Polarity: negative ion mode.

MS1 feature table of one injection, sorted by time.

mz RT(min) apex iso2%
535.298 5.55 2.5e1 -
793.314 5.56 1.1e1 -
729.258 5.56 6.1e0 -
758.238 5.56 3.0e1 -
162.838 5.56 1.2e1 -
773.237 5.56 5.1e0 -
867.294 5.57 1.1e1 -
730.030 5.57 1.0e1 -
808.285 5.57 4.1e0 -
183.016 5.58 1.7e1 -
134.867 5.58 1.1e1 -
691.059 5.59 1.3e1 -
775.289 5.60 1.3e1 -
145.924 5.60 9.9e0 -
114.936 5.60 8.1e0 -
519.314 5.61 1.4e1 -
764.287 5.61 4.4e0 -
174.823 5.61 8.1e0 -
125.872 5.62 1.5e1 -
523.349 5.62 1.2e1 -
117.926 5.63 1.1e1 -
223.058 5.64 1.8e1 -
777.286 5.64 7.1e0 -
590.278 5.64 4.1e0 -
168.840 5.65 1.6e1 -
249.020 5.65 9.1e0 -
679.139 5.65 6.9e0 -
577.142 5.66 1.2e1 -
691.297 5.66 8.1e0 -
779.291 5.67 1.1e1 -
127.870 5.67 1.3e1 -
835.337 5.68 2.4e1 -
172.828 5.69 1.8e1 -
805.304 5.69 1.5e1 -
225.106 5.69 1.5e1 -
641.062 5.69 1.2e1 -
181.122 5.69 8.1e0 -
855.295 5.70 5.5e0 -
123.908 5.70 5.0e0 -
521.322 5.71 2.2e1 -
146.945 5.71 8.1e0 -
533.280 5.71 7.1e0 -
640.066 5.72 1.2e1 -
573.161 5.72 8.9e0 -
508.098 5.72 2.1e1 -
179.059 5.72 9.1e0 -
603.277 5.73 3.8e1 -
699.092 5.73 3.3e1 -
619.285 5.73 2.4e1 -
247.061 5.73 1.3e1 -
835.992 5.73 1.1e1 -
100.931 5.73 9.2e0 -
775.301 5.74 4.1e1 -
718.051 5.74 3.2e1 -
590.154 5.74 3.2e1 -
682.082 5.74 2.0e1 -
209.123 5.74 1.9e1 -
1183.333 5.74 1.8e1 -
561.101 5.74 7.0e0 -
690.080 5.75 5.4e1 -
689.072 5.75 4.8e1 -
716.032 5.75 3.9e1 -
708.097 5.75 3.8e1 -
707.124 5.75 3.2e1 -
853.017 5.75 2.8e1 -
700.089 5.75 2.4e1 -
208.035 5.75 2.4e1 -
688.085 5.75 9.1e0 -
726.051 5.76 4.9e1 -
717.079 5.76 4.5e1 -
1238.254 5.76 3.2e1 -
808.021 5.76 3.1e1 -
623.151 5.76 2.7e1 -
677.125 5.76 2.4e1 -
808.307 5.77 4.3e1 -
763.310 5.77 2.9e1 -
1239.280 5.77 2.1e1 -
115.918 5.77 1.9e1 -
554.106 5.77 1.7e1 -
680.103 5.77 1.4e1 -
780.290 5.77 9.1e0 -
613.149 5.78 5.4e1 -
639.139 5.78 3.1e1 -
701.078 5.78 2.3e1 -
779.316 5.78 2.1e1 -
607.153 5.78 3.2e1 -
183.012 5.78 1.7e1 -
582.209 5.78 1.2e1 -
734.090 5.79 3.9e1 -
170.828 5.79 1.4e1 -
103.920 5.80 1.7e1 -
579.336 5.80 9.1e0 -
732.080 5.81 2.9e1 -
745.295 5.82 2.8e1 -
823.296 5.82 1.4e1 -
100.934 5.82 1.2e1 -
174.877 5.82 8.6e0 -
678.155 5.83 8.1e0 -
621.321 5.83 7.1e0 -
501.309 5.84 1.4e1 -
